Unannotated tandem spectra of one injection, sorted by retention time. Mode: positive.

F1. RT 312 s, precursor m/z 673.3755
158.0139|4
177.0880|34
207.0995|100
208.1052|13
226.1095|4
258.9342|4
283.1497|63
284.1086|4
284.1619|8
289.1181|4
301.1702|5
302.1692|4
317.2113|4
330.2134|4
355.7895|4
359.1646|5
359.2009|80
359.2572|4
360.2103|10
377.2066|11
377.2464|4
378.2150|4
384.1094|6
418.9550|4
437.1931|5
438.1950|7
439.0619|4
439.1976|4
519.0215|4
558.9692|3
617.0911|3
627.0432|4
635.9473|3
647.0497|3
673.3707|22

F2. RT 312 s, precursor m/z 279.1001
95.0821|12
109.0970|15
135.0854|8
151.1445|6
193.1922|6
236.9355|3
259.9564|8
261.1800|5
263.2246|12
279.1011|100

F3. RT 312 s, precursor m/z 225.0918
129.9911|23
142.9551|27
157.9488|36
165.0688|26
167.1070|27
167.1707|10
182.9626|24
186.8804|24
197.0921|100
200.9692|30

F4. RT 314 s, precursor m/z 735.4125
177.0876|60
178.0894|11
207.0980|80
208.0992|6
239.1319|4
253.1438|7
283.1512|91
284.1580|17
300.8301|4
313.1594|6
329.1932|25
330.1974|4
345.1833|5
359.2046|100
360.2077|48
361.2758|3
377.2176|5
378.2065|4
389.2184|10
395.0101|4
397.0368|4
399.2035|3
438.2076|4
476.9121|4
502.0272|4
581.9274|5
672.0646|4
673.3703|49
673.4938|5
674.3699|11
675.3709|3
677.9470|3
703.3215|5
703.3816|81
704.3884|25
705.3919|4

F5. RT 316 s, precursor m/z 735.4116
177.0877|63
178.0891|5
207.0984|93
208.1048|9
253.1380|10
283.1508|100
284.1520|14
329.1911|6
359.1632|4
359.2025|87
360.2083|9
361.2039|4
377.2124|19
389.2182|5
673.3800|21
674.3771|5
675.3920|3
703.3850|82
704.3947|17
705.3940|8

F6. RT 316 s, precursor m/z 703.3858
177.0882|100
184.9927|11
207.0992|70
208.0980|12
237.1149|12
283.1513|77
284.1439|10
303.1673|6
311.1356|12
313.1536|14
329.2047|17
359.2029|71
360.1961|16
361.2037|9
377.2047|7
378.2139|9
411.8733|3
413.0000|7
422.3944|4
489.2092|11
550.9737|11
558.2216|14
586.0997|12
628.0673|10
644.0179|7
660.2775|7
665.9842|12
673.3839|18
674.3895|12
703.3892|17

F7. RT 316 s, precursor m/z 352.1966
137.0982|20
150.0887|24
169.0471|23
177.0876|100
207.0952|26
216.1524|18
235.8358|22
253.1069|18
253.1390|15
294.1063|15
314.7343|6
327.1738|13
333.2928|25
335.0607|26

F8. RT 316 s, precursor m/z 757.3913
296.0804|4
302.9549|11
305.1075|17
307.1439|17
327.7585|10
330.1899|24
347.8700|27
355.2670|13
358.1715|12
366.7224|16
384.2082|11
443.2300|10
468.9885|13
474.9118|4
475.1295|8
533.7923|22
558.2496|10
558.9857|5
611.6591|13
622.5530|8
652.3736|15
664.3238|10
667.0189|12
679.3680|15
694.3660|5
699.7228|12
719.1236|19
757.3909|100

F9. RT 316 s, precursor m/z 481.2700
177.0909|100
207.1007|63
209.1203|17
213.8720|5
225.1071|52
226.1040|28
237.9981|25
253.1437|23
262.7839|19
271.1479|25
283.1578|77
293.0325|36
298.0016|20
322.2694|16
325.0728|22
329.1874|36
336.8790|20
341.2338|9
359.1987|19
371.0918|14
384.9066|20
402.2430|14
407.0143|16
437.0588|26
439.1565|20
444.9318|27
447.0898|29
456.3050|32
459.1144|28
478.2391|17

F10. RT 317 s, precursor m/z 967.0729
269.1781|7
291.9367|5
320.9691|6
342.9133|5
350.9780|7
351.9773|5
401.9192|4
429.0254|4
453.9429|6
489.2190|4
495.7609|7
503.2694|6
535.0158|5
545.0461|4
548.2738|5
565.9603|5
566.9435|7
583.0504|6
677.9771|23
687.1120|5
739.5502|8
746.5043|8
757.9177|6
761.4631|6
778.0380|8
789.9776|16
790.8386|8
791.0096|7
841.2618|4
868.0866|5
885.3165|4
900.5483|4
922.0071|100
922.3837|4
923.0231|36
924.9738|6

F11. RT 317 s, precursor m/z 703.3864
207.1036|28
212.0603|32
258.9529|16
283.1502|100
291.1722|8
314.2517|19
316.2226|21
346.1896|12
359.2029|29
359.7518|15
360.1902|15
385.9425|5
456.9962|19
462.8524|26
502.6071|24
595.6540|18
603.3805|28
618.0732|7
622.5087|23
623.4094|29
645.0207|28
662.0900|19
664.9432|17
673.3214|25
673.3934|22
700.4167|11
701.0477|25

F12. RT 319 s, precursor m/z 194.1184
134.0983|33
135.0474|44
154.9707|25
174.9547|15
194.1195|100

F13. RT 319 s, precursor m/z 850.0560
181.1198|11
214.9027|17
312.7565|6
314.8773|7
317.9363|10
320.8388|12
329.9805|7
338.9223|17
377.2104|11
404.7725|8
413.1769|8
443.2020|5
444.1516|7
460.9790|15
491.0284|8
520.8379|7
547.8893|6
549.8510|11
560.8779|11
566.8224|6
570.9773|8
594.3298|7
600.3116|12
674.8349|14
675.9622|7
676.9745|9
678.9749|11
716.7293|7
735.6861|7
748.8275|4
788.3755|8
808.0015|100
808.1133|10
808.9865|16
817.0045|11
850.0479|35

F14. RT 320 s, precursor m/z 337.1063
83.0488|19
97.1025|13
173.1192|13
181.0387|11
183.0618|12
213.0999|14
218.9456|10
272.9557|18
278.2298|14
293.2362|7
294.0790|11
298.0391|8
313.2065|18
316.0273|13
318.1588|13
331.2062|4
335.2187|11
337.1065|100

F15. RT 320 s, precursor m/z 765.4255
118.9209|10
177.0873|54
207.0973|90
208.1096|26
264.0323|12
283.1513|100
284.1513|11
285.1500|13
301.1656|15
301.9230|9
313.1559|14
329.1900|29
348.8657|11
359.2035|68
360.2005|32
377.2194|14
378.2193|10
389.2301|12
390.1402|9
462.9151|9
500.0075|10
561.0582|19
572.8774|14
623.6805|9
652.8914|12
659.3677|12
673.3880|21
698.9889|18
701.0204|16
703.3883|12
704.3641|12
704.3995|10
726.9978|13
733.3917|39
734.4119|37
735.3958|10

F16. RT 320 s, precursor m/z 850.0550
228.1176|13
232.9711|25
279.9224|12
325.8510|7
326.7471|5
329.9660|18
356.0668|13
386.0650|9
418.0079|15
451.9662|18
490.8586|11
525.6535|17
544.9433|19
549.7629|9
554.9667|16
605.5776|11
613.6486|14
675.9917|20
676.9944|14
678.8792|7
682.3951|10
710.9343|12
744.6711|10
750.8824|10
751.2196|7
751.9064|17
765.7322|8
807.7944|9
807.9882|100
808.1010|8
808.9131|19
809.0046|5
811.2597|5
823.6989|12
828.6607|13
850.0457|27

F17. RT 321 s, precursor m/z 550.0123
114.9666|15
115.9579|53
173.0321|12
212.8822|20
255.0109|20
260.1638|14
265.1769|6
267.2169|12
313.0398|35
335.0053|31
361.8008|20
365.1330|14
365.9679|15
388.9897|16
403.0376|23
424.1855|16
483.0945|16
486.7064|28
508.0383|8
509.9085|16
517.9969|30
520.9493|17
523.9487|18
526.4923|19
527.0023|100
527.7426|7
528.0173|15
528.6180|12
534.6110|14
536.9852|20
538.4915|41
539.0081|22
541.4744|21
547.0172|12

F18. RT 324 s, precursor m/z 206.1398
131.0859|9
148.9480|13
173.0875|9
206.1414|100

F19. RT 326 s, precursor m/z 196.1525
91.0621|16
92.9666|18
113.0584|13
123.0924|11
131.9464|14
153.9368|16
154.9691|14
155.1294|16
165.8585|12
167.0690|17
173.1375|45
173.9745|10
190.9835|13
196.1505|100

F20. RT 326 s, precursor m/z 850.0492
236.9515|26
245.9349|41
272.8789|24
286.0764|33
396.7774|15
411.9381|16
422.9799|16
436.9454|34
439.9903|15
537.0548|17
541.9775|24
565.7607|18
590.4480|27
599.0671|13
655.9781|17
667.0200|34
675.9690|13
683.8503|13
694.0069|35
695.7733|17
703.3234|27
715.8081|26
716.9626|15
732.4916|13
732.9734|9
752.9120|25
757.5854|23
757.8416|20
771.8987|27
772.7773|12
789.5856|11
796.3167|14
808.0001|100
809.0115|49
809.1302|19
850.0599|69

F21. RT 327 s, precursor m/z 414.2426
81.0296|15
211.0481|5
222.2078|2
235.1606|6
241.7885|8
258.2822|12
263.1351|3
281.1411|11
291.1943|17
317.1328|7
330.0859|6
332.2180|15
349.1377|4
353.1683|9
369.2021|11
371.9875|11
373.1161|6
390.1488|10
390.2094|7
390.9126|8
396.2242|5
397.2317|10
405.1743|7
414.2409|100

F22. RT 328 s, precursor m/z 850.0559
209.9467|16
245.9320|17
299.8815|18
338.9277|5
470.7410|12
498.9072|7
517.8866|17
563.7882|16
626.0041|15
643.8499|18
661.1953|8
685.1977|15
687.8765|17
690.9963|17
695.9631|22
774.8222|14
795.1744|22
806.0530|25
807.9964|100
808.8546|13
808.9867|34
809.2147|6
809.4306|4
810.8562|6
833.0130|4
834.9472|12
850.0490|72

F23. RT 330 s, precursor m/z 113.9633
102.9544|16
113.9611|100

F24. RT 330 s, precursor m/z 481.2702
75.0454|21
163.0735|28
164.0756|10
177.0923|57
178.0956|18
207.0947|28
208.0952|20
211.0964|15
223.1254|16
232.9726|9
240.9405|16
253.1347|24
283.1552|100
284.1545|27
285.1653|29
291.2310|15
294.2951|18
301.1644|17
303.0526|12
312.0531|12
315.1765|51
318.0278|14
319.1594|20
337.0692|9
357.1821|21
359.1970|17
359.2235|14
373.2129|15
377.2115|12
382.2528|19
411.7052|18
463.2240|11
463.9008|15
477.2635|15
479.2126|10
479.3655|11

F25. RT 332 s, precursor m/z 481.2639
153.0904|6
168.8989|21
177.0936|21
177.8019|8
195.0984|31
207.1002|100
208.1066|13
209.1138|18
215.1166|40
225.1100|12
228.1201|19
239.1208|15
255.1625|14
285.1453|20
307.0051|17
341.1413|17
341.2444|14
342.7206|7
342.9034|23
345.1853|13
347.1984|24
359.1973|12
370.1790|19
417.2108|4
420.2420|13
421.9105|16
423.0691|15
446.4342|6
452.2401|14
463.2094|10

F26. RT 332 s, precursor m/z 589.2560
177.0861|34
267.2761|21
281.0673|33
282.0760|21
287.0318|16
287.1565|22
305.2439|15
311.0157|25
313.0952|12
331.0231|47
376.8837|24
383.2921|20
453.1811|11
459.1419|25
478.7996|17
499.1749|23
499.2126|100
499.2716|24
500.2016|58
501.2351|42
510.1164|26
511.1114|16
518.8233|22
521.9756|24
529.1083|16
541.2267|17
552.6514|15
557.2836|6
557.7322|5
557.8969|7
571.2292|24

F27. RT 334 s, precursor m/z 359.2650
82.0711|9
113.0367|19
114.9538|4
125.0973|13
235.0957|18
255.1528|13
256.2268|100
279.2299|13
282.2016|33
282.2312|8
283.1532|10
296.1755|20
299.2328|49
299.9049|15
300.2381|25
301.2448|8
317.0031|8
319.1403|12
323.1294|11
346.8770|7
356.2671|12
357.2264|18

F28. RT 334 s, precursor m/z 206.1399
76.0932|44
84.9594|42
102.0556|75
141.0901|23
143.9975|31
146.0385|18
158.0095|33
166.9569|24
184.9687|78
186.9556|31
188.1246|41
199.9478|20
206.1364|100

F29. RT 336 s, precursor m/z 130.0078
129.0629|21
129.1048|21
130.0084|100
130.0711|16

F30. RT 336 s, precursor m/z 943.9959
169.0451|16
170.0898|17
174.9528|19
247.1996|16
305.0292|18
323.1808|17
332.0124|10
355.4089|9
362.9950|16
374.0146|16
388.1416|14
446.2075|9
469.0478|10
511.2371|6
525.6806|20
530.0286|10
545.7512|13
589.7150|11
623.0537|11
647.0482|16
658.8975|9
672.9677|16
782.5562|14
834.1644|20
834.9290|10
844.0641|11
864.1894|11
883.3457|13
887.6768|19
894.9599|16
902.9419|16
903.9839|20
943.9844|100

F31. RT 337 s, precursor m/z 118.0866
90.9094|12
118.0870|100

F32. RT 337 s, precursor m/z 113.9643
100.9446|19
113.9638|100

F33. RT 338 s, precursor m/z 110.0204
90.0091|36
90.9501|51
90.9947|63
98.8750|13
98.9547|14
99.9449|61
110.0179|100

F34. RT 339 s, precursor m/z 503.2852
163.0754|15
177.0916|10
178.0841|22
179.0939|20
187.0165|6
207.1008|100
209.1175|16
237.1253|6
269.0498|9
283.1516|93
285.1442|13
285.8359|4
295.1330|14
297.1623|18
302.2257|9
309.1322|16
313.1591|19
329.2020|15
343.8020|17
346.2368|10
349.0316|19
351.7561|9
352.1035|10
359.1815|12
359.2095|21
380.2002|18
385.2746|25
397.1937|14
402.7077|22
411.2842|8
423.1147|7
433.9517|17
442.7560|12
483.8119|13
484.1879|9
485.0314|14

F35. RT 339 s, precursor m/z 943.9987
210.1014|20
230.8944|21
273.1515|14
307.9839|20
321.2335|22
347.1209|27
363.0670|16
377.0999|14
385.9781|31
514.8989|4
521.0681|6
521.7466|16
561.0652|13
595.1594|14
638.1782|19
769.4517|23
770.8356|23
813.7772|14
866.9986|12
882.6658|6
883.2278|11
908.9128|10
922.8748|11
923.8697|18
928.7278|7
933.2402|11
943.9874|89
944.0082|100

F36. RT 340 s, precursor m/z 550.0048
95.0118|10
117.0927|13
133.9702|6
163.0095|10
166.9416|9
250.9186|11
307.1155|10
403.1052|5
410.9874|10
440.9329|14
444.0518|8
445.2464|6
461.1425|14
472.0273|8
492.7416|7
496.4782|13
508.5863|12
508.9737|12
512.2097|8
526.0005|14
526.9982|100
527.1482|12
527.4898|11
535.7921|12
536.4982|12
547.3498|7
548.3359|8

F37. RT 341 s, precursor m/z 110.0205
81.9376|20
86.0064|66
87.0070|39
90.0076|30
90.0418|9
98.0147|34
99.0147|34
110.0201|100

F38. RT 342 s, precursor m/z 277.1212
136.0477|12
137.1388|17
161.1306|11
183.1701|9
198.9344|16
220.9501|3
255.9028|20
257.1983|10
277.1174|100

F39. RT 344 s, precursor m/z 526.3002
191.0857|100
192.0870|22
198.8645|10
223.1094|7
224.1196|5
228.1218|7
229.9492|5
238.0836|8
238.1547|5
252.9309|8
255.1345|23
261.3260|3
265.9185|9
303.2166|3
308.1269|10
313.1611|10
320.2465|7
321.2352|23
326.7927|5
326.9654|7
333.1965|7
343.1332|5
360.1845|9
389.2428|3
399.1712|5
405.1218|4
417.2184|5
445.1749|6
453.7395|6
461.1082|9
462.5409|11
464.0470|7
473.2595|6
502.4893|8
517.2154|6
523.3239|3

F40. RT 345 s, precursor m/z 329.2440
97.0937|29
99.9843|5
239.1154|20
262.0197|20
264.1866|10
310.0843|16
311.1920|19
311.2342|100
312.2375|20
312.2942|16
327.0839|40
327.1812|21
327.2613|16
329.2415|76

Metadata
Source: Homo sapiens
Acquired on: maXis
This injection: clinical group: severe dental caries; dentition stage: Mixed; extract: methanol-water (4:1); method: C18 reverse phase, ESI positive, maXis; material: saliva
Dataset: Children Saliva
